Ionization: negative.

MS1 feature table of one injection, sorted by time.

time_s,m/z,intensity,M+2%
871,137.001,7.1e0,-
872,174.857,3.3e1,-
872,833.496,3.2e1,-
872,238.864,2.1e1,-
872,342.842,1.6e1,-
873,127.925,1.1e1,-
874,102.963,1.6e1,-
875,174.861,2.5e1,-
875,202.885,2.4e1,-
875,262.806,1.7e1,-
876,140.895,1.1e1,-
876,199.841,1.0e1,-
876,637.112,8.1e0,-
877,240.858,2.8e1,-
877,143.892,1.2e1,-
877,167.968,1.0e1,-
878,246.847,2.4e1,-
878,485.262,2.3e1,-
878,101.964,1.8e1,-
878,348.823,1.0e1,-
880,144.916,2.3e1,-
880,264.894,1.2e1,-
881,159.886,3.7e1,-
881,409.225,8.1e0,-
882,146.891,1.5e1,-
883,242.854,2.8e1,-
883,102.930,2.0e1,-
883,102.960,1.6e1,-
883,167.963,1.0e1,-
884,250.862,6.8e0,-
885,198.888,3.9e1,-
885,164.889,3.8e1,-
885,156.891,3.7e1,-
885,144.888,2.3e1,-
885,714.149,1.2e1,-
886,280.852,1.2e1,-
887,158.884,2.8e1,-
887,117.921,2.7e1,-
887,238.854,2.5e1,-
887,181.886,1.1e1,-
